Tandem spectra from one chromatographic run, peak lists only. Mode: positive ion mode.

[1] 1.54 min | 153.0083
72.9314 [5]
74.9292 [4]
78.9975 [33]
79.0242 [6]
79.0958 [3]
88.9906 [6]
90.9523 [5]
90.9795 [6]
92.0087 [5]
97.0081 [100]
100.9959 [4]
101.0138 [18]
104.9950 [17]
106.9726 [3]
108.9896 [14]
109.0164 [12]
110.0200 [11]
114.0051 [3]
118.0153 [16]
120.0242 [3]
122.9686 [3]
123.0073 [18]
123.1408 [3]
125.0047 [7]
125.9588 [3]
126.9995 [4]
136.9253 [3]
138.9962 [8]
140.9564 [6]
140.9793 [42]
141.0167 [23]
141.9876 [17]
142.9965 [3]
148.9568 [2]

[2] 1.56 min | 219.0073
80.9975 [4]
96.0079 [7]
97.0059 [19]
99.0022 [25]
107.9606 [5]
110.9333 [3]
110.9865 [3]
119.9294 [6]
120.9845 [3]
122.9817 [6]
125.9734 [5]
130.0111 [3]
134.9548 [8]
140.9944 [31]
143.9289 [7]
143.9838 [54]
150.9530 [8]
154.9709 [2]
156.9820 [3]
158.9545 [11]
158.9778 [4]
159.0063 [100]
161.0103 [6]
161.9940 [6]
176.9833 [6]
196.9595 [3]
219.0094 [12]

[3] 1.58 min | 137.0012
76.9958 [5]
77.9864 [23]
79.9846 [4]
81.0077 [6]
86.0029 [53]
86.9928 [70]
87.9278 [8]
88.0013 [9]
95.0088 [77]
95.9988 [100]
97.0035 [10]
100.9715 [4]
101.0037 [5]
104.0142 [40]
105.0039 [17]
107.8483 [2]
116.0047 [18]
120.9607 [4]
125.0095 [15]

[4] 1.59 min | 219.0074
78.9957 [4]
84.9614 [5]
97.0028 [6]
110.9818 [3]
122.9846 [9]
125.9558 [3]
126.9625 [5]
129.9288 [3]
134.9554 [2]
140.9964 [15]
143.9260 [10]
143.9841 [35]
149.9804 [4]
152.9557 [4]
157.0114 [9]
158.9557 [15]
159.0063 [100]
160.9853 [3]
167.9609 [2]
182.0091 [4]
201.0005 [6]
205.9769 [4]

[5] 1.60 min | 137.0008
71.0045 [5]
72.9889 [6]
76.9953 [10]
77.0093 [9]
77.9859 [38]
78.0141 [4]
79.0019 [6]
79.0195 [7]
86.0032 [33]
86.0670 [5]
86.9927 [65]
87.9280 [3]
87.9976 [15]
90.9459 [4]
91.9838 [5]
95.0081 [100]
95.0981 [6]
95.9982 [88]
97.0037 [5]
99.0057 [7]
100.0013 [5]
102.9500 [2]
104.0149 [76]
105.0057 [6]
116.0066 [23]
125.0132 [5]
125.9927 [5]

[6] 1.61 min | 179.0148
80.9845 [4]
90.9429 [4]
91.0348 [4]
91.0545 [7]
92.0588 [13]
96.0067 [3]
97.0055 [21]
99.0044 [7]
101.0034 [33]
101.9943 [5]
106.0101 [3]
118.0043 [8]
118.9925 [5]
119.0128 [10]
120.9491 [4]
123.9915 [3]
126.9980 [3]
131.9969 [4]
134.9549 [6]
138.9518 [4]
140.0122 [73]
140.9938 [7]
141.0088 [7]
141.9924 [3]
142.9766 [46]
143.9832 [4]
144.9785 [5]
148.0032 [5]
148.9852 [3]
150.9481 [13]
152.9655 [8]
156.9677 [3]
158.9752 [4]
159.0071 [100]
160.9993 [4]
174.9836 [10]

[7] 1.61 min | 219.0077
79.0150 [3]
97.0084 [3]
107.9637 [4]
110.9876 [5]
119.9972 [3]
121.9161 [3]
122.9719 [3]
122.9878 [5]
125.9731 [3]
128.0527 [7]
140.9963 [25]
142.9706 [2]
143.9302 [12]
143.9844 [32]
149.9379 [4]
150.9551 [3]
153.9349 [4]
157.0085 [3]
158.9492 [5]
159.0077 [100]
161.0042 [5]
161.9428 [2]
168.9530 [7]
176.9966 [2]
196.9584 [2]
219.0073 [7]

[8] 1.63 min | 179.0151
79.0178 [10]
90.9463 [9]
91.0549 [32]
92.0576 [25]
97.0056 [9]
98.9692 [8]
99.0014 [12]
100.9399 [6]
101.0029 [56]
101.9963 [6]
106.0063 [8]
108.0076 [4]
110.0081 [6]
118.0022 [14]
119.0140 [11]
120.9418 [7]
121.0186 [5]
125.0006 [5]
125.9726 [10]
128.0066 [4]
128.0276 [5]
131.9957 [11]
132.0122 [8]
134.9592 [13]
139.0022 [5]
140.0109 [85]
140.9972 [14]
142.9750 [79]
143.0113 [6]
143.9856 [15]
156.9798 [9]
159.0060 [100]
159.9901 [4]
161.0072 [10]
174.9839 [31]
175.9521 [5]

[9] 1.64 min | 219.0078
80.9903 [4]
97.0089 [5]
108.0101 [5]
118.9951 [4]
122.9850 [8]
125.0407 [4]
125.9070 [4]
125.9719 [14]
134.9600 [3]
135.9693 [4]
140.9980 [17]
141.9959 [4]
142.9726 [3]
143.9286 [7]
143.9837 [59]
144.9770 [3]
145.9862 [5]
153.9762 [3]
158.9520 [8]
159.0073 [100]
160.0111 [7]
161.0042 [3]
168.9505 [2]
200.9968 [5]
219.0084 [4]

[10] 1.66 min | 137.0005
72.9369 [3]
76.9991 [11]
77.9873 [27]
78.0135 [3]
79.0186 [4]
86.0034 [32]
86.9927 [100]
87.9337 [4]
87.9935 [6]
89.9674 [8]
95.0090 [80]
95.9986 [48]
96.9814 [4]
97.0047 [12]
102.9530 [3]
104.0146 [36]
106.9994 [8]
116.0077 [12]
116.9989 [10]
122.9384 [3]
125.0114 [9]

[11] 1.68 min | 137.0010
74.9648 [3]
77.0007 [6]
77.9687 [4]
77.9873 [27]
78.0844 [3]
79.9033 [2]
86.0023 [20]
86.8779 [3]
86.9927 [51]
87.0195 [4]
87.9274 [2]
87.9939 [10]
90.0864 [3]
95.0084 [100]
95.9988 [61]
97.0060 [9]
98.9872 [5]
99.0041 [5]
100.0017 [4]
100.9909 [4]
101.9973 [9]
104.0145 [18]
104.0421 [4]
107.9819 [5]
109.9860 [3]
116.0073 [20]
122.9699 [7]
125.0137 [3]

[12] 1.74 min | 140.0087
78.9567 [7]
78.9969 [35]
79.0237 [10]
80.9916 [24]
86.9928 [6]
88.9890 [7]
91.9948 [8]
96.0043 [6]
97.0074 [100]
99.0034 [53]
100.0025 [8]
104.9951 [4]
106.9515 [8]
107.9651 [4]
108.9871 [5]
110.0088 [19]
113.0139 [6]
118.9921 [16]
122.9862 [3]
124.0150 [7]
124.9654 [6]
135.9688 [7]

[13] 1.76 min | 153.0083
74.9302 [4]
76.9629 [4]
78.9967 [23]
79.0208 [22]
84.0201 [5]
88.9644 [9]
88.9930 [10]
89.9687 [5]
90.9450 [6]
90.9783 [10]
97.0078 [100]
100.0041 [4]
100.9879 [6]
101.0133 [53]
104.9950 [12]
106.9763 [11]
108.9899 [7]
109.0105 [25]
110.0152 [15]
115.0214 [5]
118.0197 [9]
119.1069 [4]
122.9668 [8]
123.0091 [28]
124.9840 [4]
125.0022 [4]
132.0141 [15]
134.9177 [4]
137.9253 [4]
138.9996 [7]
140.0052 [5]
140.9528 [8]
140.9798 [41]
141.0164 [45]
141.9881 [27]
150.9599 [9]

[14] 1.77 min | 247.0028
90.9039 [19]
92.9021 [5]
97.0080 [4]
99.0038 [5]
105.0277 [2]
108.9671 [3]
109.9764 [4]
117.9336 [2]
125.0003 [19]
127.9253 [3]
127.9904 [4]
134.9540 [2]
140.9954 [31]
142.0049 [3]
143.0107 [57]
143.9836 [35]
150.9828 [3]
152.9911 [3]
153.8942 [28]
153.9711 [4]
157.0090 [4]
159.0066 [100]
160.0086 [4]
166.9952 [5]
168.9154 [21]
168.9925 [35]
169.9209 [2]
171.9065 [30]
172.9075 [4]
178.9550 [3]
186.9271 [37]
187.0009 [52]
189.8891 [3]
189.9104 [6]
204.9379 [8]
236.9710 [3]

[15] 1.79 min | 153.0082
72.9343 [7]
74.9288 [11]
78.9967 [92]
88.9624 [5]
88.9924 [17]
90.9792 [32]
92.0095 [5]
96.9779 [5]
97.0077 [100]
100.0163 [4]
100.9844 [5]
101.0136 [60]
104.9716 [5]
104.9958 [11]
106.9724 [5]
107.9821 [10]
108.9124 [6]
108.9923 [14]
109.0124 [22]
109.9628 [10]
110.0191 [30]
114.0022 [9]
115.0178 [3]
118.0180 [22]
122.9706 [30]
123.0105 [21]
124.0048 [5]
124.9817 [9]
132.0151 [13]
133.0117 [4]
139.0022 [32]
140.9810 [58]
141.0162 [16]
141.9888 [22]
142.0152 [4]
142.9945 [11]

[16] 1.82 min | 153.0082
78.9969 [62]
79.0219 [16]
88.9657 [5]
88.9920 [9]
90.9497 [6]
96.9836 [3]
97.0072 [100]
100.0048 [6]
100.9947 [4]
101.0138 [33]
102.0118 [9]
104.9964 [29]
106.9764 [7]
108.9911 [24]
109.0117 [22]
109.9573 [4]
110.0221 [15]
112.0378 [4]
114.0035 [4]
117.9790 [4]
117.9991 [4]
118.0165 [22]
120.0220 [6]
120.9912 [4]
122.9662 [5]
123.0081 [34]
123.9765 [15]
125.9550 [4]
132.0130 [6]
137.9245 [6]
139.0016 [16]
140.9777 [40]
141.0168 [45]
141.9660 [5]
141.9879 [7]
142.0222 [7]

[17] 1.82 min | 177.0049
76.9966 [3]
86.0035 [33]
86.9938 [9]
87.9965 [6]
91.0558 [4]
95.0091 [100]
96.0058 [31]
97.0014 [7]
99.9875 [3]
104.0142 [50]
105.0114 [12]
106.9974 [2]
108.9958 [6]
116.0061 [41]
117.0023 [17]
117.9998 [7]
125.0112 [7]
126.0077 [9]
137.0073 [3]
138.0025 [2]
140.9813 [2]
146.0070 [7]
147.0045 [9]
156.9754 [4]
174.9840 [6]

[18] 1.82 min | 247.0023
97.0077 [6]
99.0052 [4]
109.9761 [4]
125.0013 [11]
125.9668 [8]
127.9863 [2]
140.9967 [8]
141.0131 [7]
143.0125 [54]
143.9520 [3]
143.9812 [24]
153.8944 [20]
155.0503 [3]
157.0133 [4]
159.0068 [100]
160.0079 [4]
161.9941 [3]
166.0141 [3]
166.9951 [3]
168.9187 [24]
168.9933 [24]
169.2105 [3]
169.9216 [3]
170.9981 [2]
171.9047 [48]
172.9047 [2]
177.0201 [4]
185.9289 [2]
186.9280 [50]
186.9724 [3]
187.0015 [67]
189.9002 [2]
194.9984 [2]
204.9396 [2]
230.9855 [3]
231.9148 [2]

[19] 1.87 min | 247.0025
79.0187 [4]
90.8873 [3]
90.9042 [13]
97.0039 [4]
99.0081 [5]
106.1227 [3]
109.9753 [4]
116.9633 [3]
118.8956 [4]
118.9123 [7]
123.0038 [3]
125.0006 [13]
126.9995 [3]
127.9156 [3]
140.9969 [28]
141.0177 [5]
143.0118 [51]
143.0452 [3]
143.9819 [49]
144.9872 [4]
153.8923 [40]
156.0775 [5]
159.0069 [100]
160.0093 [6]
168.9158 [33]
168.9896 [51]
171.9035 [48]
171.9749 [4]
175.0933 [3]
186.9271 [46]
187.0009 [57]
187.9364 [12]
188.0044 [3]
189.9141 [15]
191.9108 [3]
206.9200 [3]

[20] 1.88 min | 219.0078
78.9858 [3]
79.0212 [5]
89.9543 [3]
99.0032 [3]
105.0144 [3]
106.9853 [3]
122.9844 [2]
125.9704 [4]
139.9707 [2]
140.0104 [5]
140.9946 [8]
142.9738 [3]
143.9295 [3]
143.9561 [3]
143.9829 [37]
145.9827 [2]
150.0024 [3]
150.9510 [2]
151.0252 [2]
156.9621 [2]
157.0135 [3]
157.0302 [4]
158.9524 [13]
159.0076 [100]
160.0011 [3]
167.0001 [3]
168.9729 [2]
176.9332 [3]
182.0205 [3]
201.0107 [3]
202.0038 [2]
213.0004 [2]
219.0074 [17]

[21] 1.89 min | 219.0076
78.9987 [6]
79.0553 [3]
89.9428 [2]
91.0498 [4]
92.9783 [3]
95.0363 [4]
97.0054 [6]
99.0009 [8]
103.0445 [3]
118.0632 [9]
122.9861 [2]
124.9384 [5]
124.9599 [4]
125.9731 [8]
126.9628 [3]
134.9496 [2]
140.9941 [11]
141.9848 [4]
143.9840 [57]
144.0790 [2]
144.9785 [2]
146.0874 [3]
152.9663 [3]
154.9386 [3]
158.9530 [14]
159.0079 [100]
159.0920 [3]
168.9326 [4]
178.9387 [2]
201.0006 [3]
203.9306 [4]
203.9684 [3]
204.9459 [3]
219.0102 [12]

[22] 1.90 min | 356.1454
96.0444 [7]
105.0448 [4]
115.0885 [5]
116.0619 [4]
120.0533 [4]
129.0710 [5]
131.0875 [12]
141.0719 [10]
142.0779 [8]
144.0596 [4]
145.0639 [11]
154.0772 [4]
156.0907 [5]
157.1028 [6]
158.0759 [6]
159.0807 [11]
159.1165 [4]
161.0582 [4]
166.9965 [4]
168.0602 [6]
169.1040 [9]
185.0567 [5]
187.1112 [10]
189.0872 [7]
197.0900 [12]
200.0807 [4]
201.0918 [4]
243.1005 [6]
282.1301 [5]
286.0867 [4]
314.8870 [5]
321.1163 [4]
338.0880 [6]
338.1397 [23]
339.1501 [6]
356.1487 [100]

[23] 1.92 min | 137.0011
74.0123 [4]
77.9877 [42]
78.9818 [6]
86.0039 [47]
86.9928 [58]
87.9267 [2]
88.0000 [4]
95.0089 [100]
95.9985 [52]
97.0033 [10]
99.9990 [6]
102.9500 [2]
104.0124 [29]
105.0156 [3]
108.0075 [9]
109.9852 [4]
116.0030 [7]
116.9925 [4]
125.0104 [16]

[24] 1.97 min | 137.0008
73.9774 [4]
76.9975 [4]
77.9887 [33]
85.9754 [4]
86.0031 [31]
86.9925 [100]
87.0448 [6]
87.1010 [4]
87.9250 [2]
89.0149 [3]
91.9833 [3]
93.8800 [3]
94.9081 [4]
95.0091 [69]
95.8985 [4]
95.9624 [4]
95.9987 [54]
97.0070 [7]
99.9981 [4]
104.0150 [49]
116.0067 [15]
116.9954 [3]
118.0009 [2]
118.9905 [3]
125.0109 [11]

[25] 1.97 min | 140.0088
78.9957 [86]
88.9722 [7]
88.9870 [15]
90.9866 [26]
97.0062 [53]
99.0069 [100]
104.9565 [14]
105.0078 [9]
106.9940 [23]
108.9685 [10]
110.0119 [18]
115.0144 [15]
117.0104 [21]
120.9831 [21]
122.9703 [6]
124.9590 [19]
124.9994 [13]
125.9716 [19]
128.9812 [11]

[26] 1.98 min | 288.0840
79.0230 [2]
94.0315 [3]
128.0536 [2]
130.0638 [3]
133.0773 [2]
145.0549 [2]
150.0306 [14]
152.9682 [2]
153.0581 [3]
154.0639 [25]
154.9003 [2]
155.0729 [3]
160.0419 [3]
169.0540 [4]
170.0353 [2]
170.0631 [4]
171.0640 [3]
178.0073 [3]
178.0285 [9]
182.0615 [11]
186.0534 [8]
189.9858 [3]
193.0517 [9]
199.0635 [11]
200.0708 [36]
201.0680 [5]
211.0720 [2]
214.0516 [7]
215.0599 [10]
218.9873 [2]
228.0661 [63]
229.0723 [5]
230.0845 [3]
238.0456 [2]
256.0601 [4]
288.0879 [100]

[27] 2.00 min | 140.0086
78.0149 [8]
78.9953 [20]
80.9876 [7]
85.0053 [6]
88.9920 [11]
90.9466 [9]
91.9869 [7]
94.0240 [10]
95.9598 [6]
97.0078 [100]
99.0012 [55]
101.9943 [12]
103.9858 [7]
106.9534 [4]
110.0110 [11]
120.0095 [3]
122.9699 [7]
122.9870 [8]
124.9604 [26]
124.9980 [8]
125.9727 [8]
127.9510 [4]

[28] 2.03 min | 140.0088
78.9953 [19]
80.9920 [19]
88.9930 [9]
92.9908 [8]
96.0418 [4]
96.9694 [7]
97.0071 [100]
97.9941 [6]
99.0029 [28]
102.0055 [4]
104.9571 [5]
104.9936 [7]
106.9925 [7]
108.9979 [8]
109.9407 [6]
109.9601 [4]
119.0141 [7]
120.9878 [3]
122.9499 [3]
123.9845 [8]
124.9636 [24]
125.0015 [8]
125.9692 [5]

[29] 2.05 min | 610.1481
135.0442 [6]
163.0385 [13]
164.0412 [3]
200.0692 [11]
201.0730 [2]
228.0645 [15]
229.0717 [2]
256.0606 [3]
274.0712 [100]
275.0739 [10]
402.1185 [9]
403.1213 [2]
430.1195 [4]
448.1258 [78]
449.1296 [12]
450.1258 [2]

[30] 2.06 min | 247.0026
90.9035 [14]
97.0025 [2]
108.9134 [12]
109.9789 [2]
113.0220 [4]
118.9071 [2]
124.9997 [11]
125.9737 [6]
126.9285 [4]
127.9910 [6]
140.0045 [3]
140.9975 [11]
143.0105 [48]
143.9840 [23]
144.9939 [3]
153.8934 [33]
156.9966 [3]
158.9720 [3]
159.0066 [100]
160.0088 [4]
168.9168 [21]
168.9910 [20]
169.0729 [4]
171.9053 [33]
171.9796 [5]
172.0893 [2]
177.0258 [4]
186.8992 [4]
186.9286 [51]
187.0018 [59]
187.9276 [3]
189.0029 [3]
189.9172 [22]
203.8825 [2]
203.9212 [2]
204.9355 [9]

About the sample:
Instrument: Maxis II HD Bruker q-TOF
Preparation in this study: Pooled natural product standards from 96-well plates; single LC method for both polarities; Maxis II HD Bruker q-TOF, positive ESI, data-dependent MS/MS.
Run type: standard
Title: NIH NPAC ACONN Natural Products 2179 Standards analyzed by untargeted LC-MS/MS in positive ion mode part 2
